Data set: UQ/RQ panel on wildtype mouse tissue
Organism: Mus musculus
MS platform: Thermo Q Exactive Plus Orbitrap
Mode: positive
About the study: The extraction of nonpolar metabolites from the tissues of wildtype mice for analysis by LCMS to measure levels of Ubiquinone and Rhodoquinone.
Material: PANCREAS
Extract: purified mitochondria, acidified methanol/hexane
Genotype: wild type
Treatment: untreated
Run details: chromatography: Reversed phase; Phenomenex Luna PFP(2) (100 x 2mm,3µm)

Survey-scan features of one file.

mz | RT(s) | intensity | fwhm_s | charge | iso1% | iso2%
798.602 | 642 | 2.6e4 | 5 | - | - | -
864.582 | 642 | 2.7e4 | 2 | - | - | -
928.611 | 642 | 2.9e4 | 2 | - | - | -
866.466 | 642 | 2.2e4 | 4 | - | - | -
892.648 | 642 | 2.6e4 | 4 | - | - | -
883.505 | 642 | 2.1e4 | 2 | - | - | -
874.739 | 643 | 3.0e4 | 10 | - | - | -
884.519 | 643 | 2.4e4 | 2 | - | - | -
842.666 | 643 | 2.4e4 | 5 | - | - | -
864.597 | 644 | 2.4e4 | 1 | - | - | -
850.473 | 644 | 2.2e4 | 2 | - | - | -
777.556 | 644 | 2.4e4 | 8 | - | - | -
926.536 | 645 | 3.3e4 | 4 | - | - | -
815.556 | 647 | 4.9e4 | 3 | - | - | -
828.517 | 647 | 2.6e4 | 6 | - | - | -
892.665 | 647 | 2.3e4 | 2 | - | - | -
864.580 | 647 | 2.7e4 | 4 | - | - | -
884.508 | 647 | 2.5e4 | 4 | - | - | -
874.478 | 647 | 2.4e4 | 5 | - | - | -
866.466 | 647 | 2.1e4 | 3 | - | - | -
771.563 | 647 | 4.2e4 | 2 | - | - | -
927.755 | 647 | 3.1e4 | 24 | - | - | -
798.605 | 647 | 2.5e4 | 4 | - | - | -
926.521 | 648 | 3.7e4 | 4 | - | - | -
815.551 | 648 | 4.3e4 | 3 | - | - | -
928.606 | 648 | 3.2e4 | 2 | - | - | -
754.567 | 648 | 2.6e4 | 3 | - | - | -
828.532 | 648 | 2.3e4 | 2 | - | - | -
844.616 | 648 | 2.8e4 | 7 | 1 | 31 | -
932.521 | 649 | 2.3e4 | 4 | - | - | -
907.619 | 649 | 4.5e4 | 12 | - | - | -
874.737 | 649 | 3.2e4 | 17 | - | - | -
815.557 | 649 | 4.7e4 | 18 | - | - | -
797.589 | 650 | 3.1e4 | 12 | 1 | 71 | -
834.255 | 650 | 2.4e4 | 7 | - | - | -
842.561 | 650 | 2.7e4 | 7 | - | - | -
828.520 | 650 | 2.4e4 | 5 | - | - | -
883.502 | 650 | 2.2e4 | 2 | - | - | -
798.609 | 650 | 2.1e4 | 3 | - | - | -
864.576 | 651 | 2.7e4 | 8 | - | - | -
866.439 | 652 | 2.6e4 | 2 | - | - | -
884.510 | 652 | 2.5e4 | 2 | - | - | -
912.564 | 652 | 2.7e4 | 2 | - | - | -
833.244 | 652 | 2.8e4 | 72 | 1 | 84 | -
754.577 | 652 | 2.4e4 | 4 | - | - | -
842.667 | 653 | 2.1e4 | 8 | - | - | -
846.629 | 653 | 3.4e4 | 34 | - | - | -
777.556 | 653 | 2.1e4 | 10 | - | - | -
623.502 | 653 | 2.5e4 | 14 | - | - | -
842.566 | 654 | 2.5e4 | 2 | - | - | -
928.611 | 654 | 2.6e4 | 1 | - | - | -
862.538 | 654 | 3.8e4 | 8 | - | - | -
882.484 | 654 | 2.2e4 | 11 | - | - | -
926.527 | 655 | 3.5e4 | 13 | - | - | -
828.515 | 655 | 2.4e4 | 4 | - | - | -
874.476 | 655 | 2.8e4 | 10 | - | - | -
797.579 | 655 | 2.7e4 | 2 | - | - | -
939.475 | 655 | 2.4e4 | 10 | - | - | -
931.509 | 655 | 2.6e4 | 1 | - | - | -
844.451 | 656 | 2.9e4 | 8 | - | - | -
926.540 | 656 | 2.7e4 | 1 | - | - | -
939.476 | 656 | 2.4e4 | 6 | - | - | -
754.576 | 656 | 2.3e4 | 2 | - | - | -
861.529 | 656 | 3.6e4 | 6 | - | - | -
946.479 | 657 | 2.3e4 | 3 | - | - | -
866.442 | 657 | 2.7e4 | 3 | 1 | 62 | 79
894.461 | 657 | 2.4e4 | 1 | - | - | -
797.589 | 657 | 2.3e4 | 3 | - | - | -
862.526 | 657 | 3.7e4 | 2 | - | - | -
824.457 | 658 | 3.1e4 | 10 | - | - | -
913.552 | 658 | 2.3e4 | 3 | - | - | -
822.439 | 659 | 3.5e4 | 4 | 1 | 62 | -
892.464 | 659 | 4.2e4 | 6 | 1 | 82 | 65
912.551 | 659 | 3.9e4 | 12 | - | - | -
822.457 | 659 | 3.7e4 | 2 | - | - | -
947.486 | 659 | 2.5e4 | 3 | - | - | -
890.618 | 659 | 2.4e4 | 1 | - | - | -
798.595 | 659 | 2.3e4 | 5 | - | - | -
884.502 | 659 | 3.5e4 | 13 | - | - | -
848.453 | 659 | 2.9e4 | 7 | - | - | -
846.470 | 660 | 4.2e4 | 8 | - | - | -
754.566 | 660 | 2.3e4 | 3 | 1 | 48 | -
946.484 | 660 | 4.1e4 | 7 | - | - | -
868.451 | 660 | 2.5e4 | 4 | - | - | -
780.444 | 660 | 2.4e4 | 6 | - | - | -
834.255 | 660 | 2.4e4 | 8 | - | - | -
845.460 | 660 | 2.3e4 | 1 | - | - | -
854.577 | 660 | 2.2e4 | 1 | - | - | -
797.588 | 660 | 2.2e4 | 2 | - | - | -
947.478 | 660 | 2.4e4 | 2 | - | - | -
772.444 | 660 | 2.2e4 | 5 | - | - | -
823.454 | 661 | 2.4e4 | 1 | - | - | -
798.451 | 661 | 2.3e4 | 8 | - | - | -
862.516 | 661 | 3.7e4 | 6 | - | - | -
914.544 | 661 | 2.1e4 | 4 | - | - | -
861.524 | 661 | 3.9e4 | 3 | - | - | -
847.474 | 661 | 2.6e4 | 7 | - | - | -
822.441 | 661 | 3.4e4 | 3 | - | - | -
865.594 | 661 | 2.2e4 | 1 | - | - | -
864.567 | 661 | 2.4e4 | 5 | - | - | -
823.443 | 662 | 2.3e4 | 1 | - | - | -
913.546 | 662 | 2.9e4 | 3 | - | - | -
704.580 | 662 | 2.5e4 | 10 | - | - | -
842.566 | 662 | 2.5e4 | 7 | - | - | -
861.531 | 663 | 3.5e4 | 5 | - | - | -
850.466 | 663 | 2.4e4 | 2 | - | - | -
874.469 | 663 | 2.2e4 | 1 | - | - | -
847.464 | 663 | 2.1e4 | 1 | - | - | -
844.620 | 663 | 2.3e4 | 2 | - | - | -
834.261 | 663 | 2.3e4 | 1 | - | - | -
797.584 | 663 | 2.2e4 | 3 | - | - | -
754.573 | 664 | 2.6e4 | 6 | 1 | 39 | -
875.492 | 664 | 2.4e4 | 3 | - | - | -
842.563 | 664 | 2.2e4 | 4 | - | - | -
823.455 | 664 | 2.1e4 | 4 | - | - | -
878.582 | 664 | 3.6e4 | 4 | 1 | 51 | -
865.591 | 664 | 2.5e4 | 3 | - | - | -
798.605 | 665 | 2.1e4 | 3 | - | - | -
862.531 | 665 | 3.3e4 | 7 | - | - | -
865.580 | 665 | 2.5e4 | 2 | - | - | -
754.563 | 666 | 2.6e4 | 1 | - | - | -
798.592 | 667 | 2.6e4 | 6 | - | - | -
797.587 | 667 | 2.3e4 | 3 | - | - | -
874.478 | 667 | 3.7e4 | 26 | - | - | -
927.523 | 667 | 2.8e4 | 17 | - | - | -
828.513 | 667 | 3.0e4 | 10 | - | - | -
931.518 | 667 | 2.9e4 | 13 | - | - | -
844.611 | 667 | 2.2e4 | 8 | - | - | -
834.255 | 668 | 2.5e4 | 6 | - | - | -
926.522 | 668 | 5.5e4 | 20 | - | - | -
884.516 | 668 | 2.4e4 | 2 | - | - | -
870.556 | 669 | 2.1e4 | 10 | - | - | -
850.473 | 669 | 3.2e4 | 10 | - | - | -
875.486 | 669 | 2.5e4 | 5 | - | - | -
861.531 | 669 | 3.8e4 | 8 | 1 | 82 | -
923.500 | 669 | 2.2e4 | 12 | - | - | -
884.512 | 669 | 2.1e4 | 2 | - | - | -
828.511 | 670 | 3.4e4 | 12 | - | - | -
826.476 | 670 | 3.1e4 | 19 | - | - | -
704.569 | 670 | 2.4e4 | 3 | 1 | 36 | -
798.605 | 670 | 2.9e4 | 11 | - | - | -
912.562 | 670 | 3.1e4 | 14 | - | - | -
881.620 | 670 | 2.5e4 | 1 | - | - | -
894.542 | 670 | 2.2e4 | 7 | - | - | -
842.559 | 671 | 2.8e4 | 2 | - | - | -
704.579 | 671 | 2.5e4 | 3 | - | - | -
815.563 | 671 | 4.2e4 | 1 | - | - | -
842.572 | 671 | 2.3e4 | 1 | - | - | -
864.574 | 672 | 2.8e4 | 3 | - | - | -
877.565 | 672 | 3.3e4 | 27 | - | - | -
882.486 | 672 | 2.1e4 | 4 | 1 | 82 | -
928.610 | 673 | 2.9e4 | 2 | - | - | -
912.571 | 673 | 2.4e4 | 2 | - | - | -
884.505 | 673 | 2.5e4 | 3 | - | - | -
754.566 | 673 | 3.0e4 | 7 | - | - | -
881.598 | 673 | 2.5e4 | 3 | - | - | -
834.258 | 673 | 2.4e4 | 11 | - | - | -
864.584 | 673 | 2.3e4 | 1 | - | - | -
881.620 | 674 | 3.1e4 | 1 | - | - | -
704.565 | 674 | 2.1e4 | 2 | - | - | -
861.532 | 674 | 3.5e4 | 5 | - | - | -
944.488 | 674 | 2.5e4 | 3 | - | - | -
797.594 | 674 | 2.2e4 | 1 | - | - | -
824.457 | 674 | 2.1e4 | 18 | - | - | -
842.567 | 675 | 2.4e4 | 3 | - | - | -
850.470 | 676 | 3.5e4 | 3 | - | - | -
884.521 | 676 | 2.3e4 | 6 | - | - | -
866.476 | 676 | 2.3e4 | 2 | 1 | 52 | -
844.625 | 677 | 2.1e4 | 6 | - | - | -
894.524 | 677 | 2.2e4 | 5 | - | - | -
875.493 | 677 | 2.2e4 | 5 | - | - | -
842.666 | 677 | 2.3e4 | 21 | - | - | -
842.464 | 677 | 2.2e4 | 2 | - | - | -
928.580 | 678 | 2.9e4 | 6 | - | - | -
797.580 | 678 | 2.2e4 | 12 | - | - | -
931.511 | 678 | 2.9e4 | 3 | - | - | -
944.486 | 678 | 2.7e4 | 13 | - | - | -
861.535 | 679 | 3.4e4 | 4 | - | - | -
881.598 | 679 | 2.3e4 | 5 | - | - | -
798.591 | 680 | 2.2e4 | 2 | - | - | -
884.522 | 680 | 2.2e4 | 1 | - | - | -
882.488 | 680 | 2.1e4 | 8 | - | - | -
854.589 | 680 | 3.2e4 | 18 | - | - | -
875.493 | 681 | 2.4e4 | 4 | - | - | -
927.510 | 681 | 2.3e4 | 1 | - | - | -
884.511 | 681 | 2.6e4 | 3 | - | - | -
704.570 | 681 | 2.1e4 | 4 | - | - | -
815.548 | 681 | 3.9e4 | 2 | - | - | -
931.507 | 682 | 3.2e4 | 2 | - | - | -
828.508 | 682 | 2.4e4 | 1 | - | - | -
828.526 | 682 | 2.4e4 | 3 | - | - | -
797.589 | 682 | 2.3e4 | 6 | - | - | -
881.622 | 683 | 2.6e4 | 4 | - | - | -
844.627 | 683 | 2.5e4 | 6 | - | - | -
755.552 | 683 | 2.3e4 | 10 | - | - | -
861.534 | 684 | 3.7e4 | 1 | - | - | -
928.610 | 684 | 3.1e4 | 3 | - | - | -
928.580 | 684 | 3.1e4 | 2 | - | - | -
834.246 | 685 | 2.5e4 | 5 | - | - | -
826.490 | 685 | 2.1e4 | 2 | - | - | -
927.755 | 685 | 3.1e4 | 18 | - | - | -
881.622 | 685 | 2.7e4 | 4 | - | - | -
846.620 | 686 | 3.5e4 | 1 | - | - | -
826.473 | 686 | 2.1e4 | 3 | - | - | -
777.550 | 687 | 2.3e4 | 2 | - | - | -
883.491 | 687 | 2.1e4 | 1 | - | - | -
931.526 | 687 | 2.4e4 | 2 | - | - | -
755.546 | 687 | 2.1e4 | 1 | - | - | -
928.581 | 688 | 3.0e4 | 3 | - | - | -
844.623 | 689 | 2.3e4 | 2 | - | - | -
